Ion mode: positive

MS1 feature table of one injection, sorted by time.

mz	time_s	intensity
383.191	152	6.6e3
548.529	152	6.0e3
528.553	152	5.4e3
392.924	152	5.8e4
295.129	152	1.0e4
795.329	152	5.5e3
118.065	152	5.3e3
396.873	153	5.7e4
594.802	153	1.4e4
409.522	153	8.4e3
195.087	153	7.4e3
521.269	153	5.4e3
130.158	153	2.3e4
560.254	153	1.0e4
820.902	153	8.5e3
588.776	153	6.1e3
365.156	153	1.1e4
344.228	154	4.6e4
481.224	154	1.4e4
547.761	154	1.5e4
653.325	154	1.6e4
378.156	154	8.7e3
346.138	154	8.0e3
519.247	154	6.4e3
463.907	154	6.1e3
118.122	154	5.6e3
372.219	155	9.0e3
491.751	155	6.9e3
388.604	155	3.8e4
526.292	155	1.9e4
526.045	155	1.6e4
358.199	155	1.2e4
160.041	155	1.0e4
617.167	155	9.2e3
407.579	155	8.2e3
389.605	155	7.6e3
177.949	155	5.3e3
472.288	155	1.7e4
583.278	156	3.9e4
246.170	156	3.1e4
401.838	156	1.2e4
386.732	156	1.2e4
460.236	156	9.1e3
459.988	156	8.9e3
345.201	156	6.4e3
554.288	156	1.1e4
572.635	156	5.9e3
456.233	156	3.3e4
452.731	156	1.8e4
660.774	156	1.2e4
660.628	156	9.1e3
770.735	156	8.5e3
660.912	156	7.7e3
770.566	156	6.6e3
661.057	156	6.6e3
771.066	156	5.6e3
709.795	156	6.0e4
828.089	156	5.6e4
710.363	156	4.1e4
827.926	156	3.8e4
828.421	156	3.6e4
621.318	156	2.4e4
621.447	156	2.2e4
621.195	156	1.7e4
621.572	156	1.7e4
993.504	156	1.4e4
827.751	156	1.3e4
828.758	156	1.2e4
834.415	156	1.1e4
993.300	156	1.0e4
993.907	156	9.8e3
710.647	156	8.8e3
834.244	156	8.3e3
834.745	156	8.3e3
715.498	156	8.2e3
715.645	156	6.6e3
621.073	156	6.5e3
715.213	156	6.2e3
670.919	156	6.2e3
994.102	156	5.9e3
679.064	156	5.5e3
827.920	157	3.5e4
448.188	157	2.8e4
709.652	157	1.8e4
710.514	157	1.6e4
715.355	157	9.3e3
671.778	157	9.2e3
460.838	157	6.9e3
605.330	157	2.4e4
573.756	157	6.4e3
403.891	157	1.9e4
745.417	157	1.8e4
392.186	157	9.7e3
416.540	157	9.1e3
373.215	157	7.7e3
397.888	157	7.6e3
609.277	157	6.4e3
383.896	158	1.8e4
442.590	158	1.6e4
575.339	158	1.1e4
336.244	158	8.6e3
574.495	158	6.0e3
456.850	158	8.0e3
343.233	158	6.5e3
456.647	158	6.3e3
457.045	158	5.5e3
733.845	158	7.5e3
507.940	158	6.6e3
502.217	158	5.5e3
246.170	159	2.3e4
725.392	159	5.7e3
494.775	159	1.7e4
190.089	159	1.2e4
510.910	159	8.8e3
483.939	159	5.9e3
371.228	160	3.5e4
325.206	160	1.2e4
409.182	160	8.1e3
487.303	160	7.3e3
594.107	160	5.9e3
391.945	160	5.5e3
519.765	160	1.8e4
359.494	160	6.0e3
494.269	160	7.4e3
494.017	160	7.3e3
687.319	161	1.7e4
272.933	161	6.6e3
368.697	161	6.5e3
699.356	161	5.5e3
417.453	161	3.6e4
413.456	161	5.5e3
417.700	161	2.9e4
328.160	161	2.4e4
814.917	161	2.4e4
556.265	161	2.2e4
272.186	161	1.6e4
537.612	161	1.1e4
147.091	161	1.1e4
672.351	161	9.2e3
418.203	161	6.7e3
639.341	161	6.7e3
605.313	161	6.4e3
306.144	161	6.0e3
426.934	161	5.7e3
427.188	161	5.5e3
219.108	162	8.8e3
215.125	162	7.4e3
575.636	162	5.7e3
541.286	162	5.1e4
758.776	162	4.7e4
777.883	162	4.3e4
777.636	162	2.5e4
373.841	162	8.1e3
506.626	162	6.9e3
949.207	162	6.8e3
560.264	162	5.8e3
758.969	162	6.1e4
759.170	162	5.2e4
759.373	162	3.3e4
948.459	162	2.9e4
948.210	162	2.2e4
758.571	162	1.8e4
759.575	162	1.7e4
948.960	162	1.4e4
766.561	162	1.2e4
766.359	162	1.2e4
766.762	162	1.0e4
947.958	162	8.0e3
766.962	162	7.6e3
393.758	162	6.7e3
787.366	162	6.6e3
957.945	162	6.1e3
749.371	163	1.1e4
402.743	163	6.2e3
583.700	163	1.7e4
511.507	163	1.7e4
486.583	163	1.6e4
583.900	163	1.5e4
486.419	163	1.3e4
583.501	163	1.2e4
465.920	163	1.2e4
681.674	163	1.0e4
573.302	163	1.0e4
698.376	163	9.5e3
357.190	163	8.8e3
749.126	163	8.3e3
584.101	163	8.0e3
457.785	163	7.4e3
729.372	163	7.1e3
729.621	163	6.2e3
478.570	163	6.0e3
516.310	164	5.5e4
511.757	164	1.8e4
320.721	164	1.0e4
535.279	164	9.1e3
491.932	164	3.2e4
622.798	164	1.6e4
553.293	164	1.5e4
737.392	164	1.2e4
506.268	164	8.7e3
394.873	164	2.2e4
591.807	164	8.1e3
504.580	164	7.7e3
530.309	164	5.7e3
478.241	165	1.9e4
478.489	165	1.8e4
478.736	165	1.1e4
413.884	165	9.3e3
637.312	165	7.4e3
447.565	165	5.9e3
400.585	165	1.1e4
456.683	165	7.8e3
431.028	165	5.7e3
557.266	165	5.7e3
415.253	165	2.1e4
538.784	165	2.0e4
538.532	165	1.7e4
463.161	165	9.1e3
453.207	165	7.0e3
441.179	166	2.0e4
599.388	166	1.6e4
263.138	166	1.5e4
366.199	166	1.1e4
343.538	166	6.6e3
360.235	166	5.3e3
384.872	166	5.3e3
657.077	166	1.3e4
548.287	166	1.3e4
657.331	166	1.2e4
272.936	166	6.1e3
526.065	166	1.7e4
525.663	166	1.5e4
456.485	166	1.0e4
656.836	166	8.9e3
343.129	166	8.8e3
381.205	166	6.6e3
596.646	166	5.4e3
416.198	167	2.1e4
277.802	167	1.3e4
680.356	167	9.0e3
507.935	167	8.4e3
356.686	167	6.3e3
793.444	167	1.2e4
456.237	167	1.2e4
442.927	167	4.7e4
663.881	167	2.1e4
248.220	167	1.6e4
471.133	167	9.4e3
455.574	167	9.0e3
544.623	167	7.2e3
420.763	167	6.6e3
250.605	168	2.6e4
447.600	168	1.6e4
501.283	168	1.1e4
472.773	168	9.3e3
670.892	168	7.5e3
484.235	168	7.3e3
500.206	168	6.8e3
530.755	168	7.8e3
578.307	169	5.7e3
439.164	169	1.8e4
529.294	169	7.2e3
459.276	170	1.0e4
424.163	170	6.9e3
218.151	170	5.4e3
481.261	170	5.7e4
498.943	170	2.2e4
748.409	170	8.8e3
511.595	170	5.8e3
497.233	170	5.6e3
454.246	171	6.0e3
433.945	172	1.2e4
538.529	172	8.8e3
538.279	172	8.0e3
425.436	172	5.5e3
554.263	172	3.3e4
500.190	172	1.2e4
434.195	172	1.1e4
433.938	172	1.0e4
594.613	172	8.9e3
578.253	172	8.3e3
961.422	172	7.9e3
333.797	172	7.7e3
847.902	172	7.5e3
394.198	172	6.4e3
469.750	172	2.2e4
469.501	172	2.0e4
625.662	172	9.5e3
501.605	172	7.6e3
393.955	173	2.7e4
402.686	173	2.0e4
360.186	173	1.9e4
474.908	173	1.9e4
402.940	173	1.8e4
785.390	173	1.7e4
536.581	173	1.4e4
539.776	173	1.1e4
531.790	173	6.1e3
516.306	173	7.2e3
540.277	173	5.8e3
452.277	173	5.5e3
508.311	173	5.5e3
416.251	173	1.1e4
513.596	174	8.6e3
681.381	174	6.5e3
462.742	174	4.0e4
481.716	174	7.2e3
445.258	174	6.7e3
321.814	174	6.2e3
525.286	175	4.4e4
434.228	175	1.5e4
423.257	175	1.1e4
503.305	175	6.9e3
572.809	176	6.8e3
564.317	176	4.7e4
463.162	176	1.4e4
389.197	176	9.5e3
483.759	176	7.5e3
532.617	176	5.5e3
389.201	176	8.5e3
604.648	177	6.0e3
620.792	177	5.8e3
448.209	177	1.9e4
400.240	177	1.8e4
433.966	177	1.7e4
412.880	177	1.1e4
514.803	177	8.1e3
613.783	177	5.6e3
434.220	177	2.2e4
563.283	177	1.4e4
610.840	177	1.0e4
578.283	177	9.0e3
618.819	177	5.5e3
255.944	178	1.2e4
272.933	178	6.7e3
671.816	178	6.0e3
438.997	178	6.2e3
382.141	178	7.8e3
441.509	178	7.4e3
564.358	178	5.5e4
569.311	178	3.2e4
606.846	178	1.3e4
606.841	179	1.1e4
705.846	179	6.3e3
522.203	179	5.7e3
441.396	179	4.2e4
276.126	179	1.6e4
427.183	179	1.5e4
126.128	179	6.0e3
459.982	179	4.6e4
468.967	179	2.8e4
468.717	179	2.7e4
624.619	179	1.6e4
917.447	179	1.4e4
427.188	179	1.4e4
479.137	179	8.1e3
375.175	179	7.3e3
469.465	179	6.5e3
478.452	179	6.0e3
437.251	180	1.6e4
523.937	180	9.8e3
375.376	180	7.3e3
436.915	180	1.0e4
654.866	180	9.9e3
265.723	180	5.9e3
232.927	180	5.9e3
556.328	181	5.4e3
344.876	181	9.9e3
541.286	181	8.1e3
563.536	181	7.0e3
472.768	182	7.4e3
608.384	182	4.1e4
613.337	182	2.3e4
783.852	182	1.7e4
427.165	182	8.6e3
652.025	182	8.2e3
535.554	182	7.9e3
553.950	182	1.1e4
274.137	183	8.1e3
478.296	183	5.5e3
647.344	183	7.7e3
527.758	183	5.5e3
236.999	183	5.4e3
418.730	183	5.3e3
779.897	184	1.2e4
532.913	184	1.0e4
400.192	184	7.9e3
399.940	184	7.6e3
272.936	184	6.6e3
520.266	184	4.2e4
503.280	184	5.5e3
408.212	184	8.5e3
505.765	185	2.5e4
817.930	185	8.8e3
721.341	185	8.3e3
725.040	185	5.6e3
457.175	185	2.8e4
481.235	185	2.4e4
491.938	185	1.6e4
558.280	185	1.1e4
